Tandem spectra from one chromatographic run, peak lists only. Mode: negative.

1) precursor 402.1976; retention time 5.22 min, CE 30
59.0149 / 42, 73.0426 / 104, 127.0564 / 92, 130.0587 / 293, 131.0425 / 62, 144.0768 / 325, 145.0628 / 163, 158.9591 / 205, 159.0186 / 102, 186.1227 / 92, 200.1386 / 249, 230.1102 / 41, 240.9607 / 210, 257.1577 / 304, 283.1490 / 228, 341.1530 / 250, 358.1768 / 999, 372.1880 / 705

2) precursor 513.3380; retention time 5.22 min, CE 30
145.0941 / 26, 225.1612 / 13, 227.1280 / 13, 228.1637 / 33, 323.2343 / 39, 469.2388 / 145, 483.2507 / 157, 513.3434 / 999

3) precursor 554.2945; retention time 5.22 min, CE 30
114.0568 / 28, 255.2326 / 127, 439.2638 / 999

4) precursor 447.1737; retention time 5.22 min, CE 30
128.0343 / 134, 148.0443 / 575, 193.0705 / 164, 201.0984 / 419, 289.1329 / 904, 318.1402 / 948, 373.1999 / 228, 430.1392 / 980, 447.1691 / 999

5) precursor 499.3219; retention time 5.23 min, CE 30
144.0851 / 83, 183.1108 / 124, 257.1970 / 184, 455.2283 / 440, 469.2162 / 149, 469.2411 / 447, 499.3185 / 999

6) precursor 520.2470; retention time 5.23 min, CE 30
126.0541 / 687, 266.1462 / 999, 490.2804 / 904, 502.1982 / 457, 503.2585 / 458

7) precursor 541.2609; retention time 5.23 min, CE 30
174.0510 / 729, 213.1190 / 161, 243.1517 / 172, 511.2509 / 999

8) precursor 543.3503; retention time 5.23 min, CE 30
186.1208 / 76, 455.2193 / 106, 481.2431 / 55, 499.2512 / 139, 499.3076 / 56, 499.3291 / 583, 513.2692 / 507, 513.3399 / 141, 526.2653 / 142, 543.3497 / 999

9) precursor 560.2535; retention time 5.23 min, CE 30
516.2618 / 999, 560.2495 / 378

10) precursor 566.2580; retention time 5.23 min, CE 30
172.0757 / 60, 284.1299 / 77, 300.9692 / 32, 336.1485 / 34, 516.2143 / 374, 522.2152 / 21, 534.2236 / 999, 534.2456 / 328, 534.2936 / 127, 534.5858 / 21, 566.2611 / 653

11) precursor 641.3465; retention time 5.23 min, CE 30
454.2713 / 500, 511.2879 / 795, 551.3205 / 306, 563.2896 / 62, 593.3300 / 127, 597.3000 / 191, 597.3284 / 446, 605.3291 / 321, 611.3367 / 999, 611.3922 / 193, 641.3450 / 924

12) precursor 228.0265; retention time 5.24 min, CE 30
78.9649 / 999

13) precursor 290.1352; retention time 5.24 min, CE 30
74.0261 / 572, 101.0683 / 891, 127.0937 / 999, 202.0828 / 945

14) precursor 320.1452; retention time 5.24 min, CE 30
74.0249 / 341, 140.0334 / 625, 159.0162 / 999, 170.0934 / 517

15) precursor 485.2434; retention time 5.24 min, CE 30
300.1725 / 218, 485.2391 / 999

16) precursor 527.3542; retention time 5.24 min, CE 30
114.0569 / 44, 483.2785 / 90, 527.3569 / 999

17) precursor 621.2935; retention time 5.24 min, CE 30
621.2250 / 999, 621.2722 / 400, 621.3072 / 400, 621.3300 / 266, 621.3630 / 400

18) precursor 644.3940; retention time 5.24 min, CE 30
614.3068 / 999

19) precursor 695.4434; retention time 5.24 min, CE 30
695.3840 / 111, 695.4502 / 999

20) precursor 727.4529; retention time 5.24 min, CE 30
683.3595 / 830, 727.4512 / 999

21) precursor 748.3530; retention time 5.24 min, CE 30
748.3380 / 999, 748.4019 / 666

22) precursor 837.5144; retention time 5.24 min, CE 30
837.3921 / 76, 837.4363 / 306, 837.4589 / 38, 837.5276 / 999, 837.5965 / 31

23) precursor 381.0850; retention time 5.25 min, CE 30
59.0171 / 999, 99.0114 / 173, 173.0112 / 456

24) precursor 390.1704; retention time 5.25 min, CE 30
130.0851 / 999

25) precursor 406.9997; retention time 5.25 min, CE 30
59.0150 / 28, 96.9587 / 108, 152.9839 / 91, 170.9941 / 96, 241.0048 / 100, 280.9467 / 123, 285.0243 / 46, 309.1391 / 194, 388.9918 / 524, 407.0033 / 999

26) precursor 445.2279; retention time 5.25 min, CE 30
323.1650 / 999, 380.1967 / 464, 410.1845 / 643

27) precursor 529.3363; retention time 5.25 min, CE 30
167.0843 / 85, 485.2487 / 217, 485.2975 / 361, 485.3149 / 523, 529.3303 / 999

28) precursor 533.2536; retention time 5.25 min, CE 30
357.2599 / 341, 489.2058 / 80, 489.2220 / 239, 489.2307 / 359, 533.2476 / 999

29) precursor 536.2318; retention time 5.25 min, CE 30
96.0128 / 361, 414.1654 / 999, 492.1885 / 272

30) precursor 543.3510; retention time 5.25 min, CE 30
145.0958 / 29, 230.1439 / 49, 499.2496 / 163, 499.3202 / 471, 513.3208 / 73, 543.3534 / 999

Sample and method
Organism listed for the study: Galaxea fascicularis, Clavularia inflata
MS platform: ABI Sciex 6600 TripleTOF
Study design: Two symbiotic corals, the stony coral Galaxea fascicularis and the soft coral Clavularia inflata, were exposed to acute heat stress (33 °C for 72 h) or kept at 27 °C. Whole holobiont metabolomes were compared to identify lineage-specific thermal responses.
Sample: time: 72 h; method: HILIC, negative mode; treatment: control (27 °C); material: whole coral holobiont; chromatography: HILIC; ACQUITY UPLC BEH Amide (100 x 2.1mm,1.7um)
Dataset: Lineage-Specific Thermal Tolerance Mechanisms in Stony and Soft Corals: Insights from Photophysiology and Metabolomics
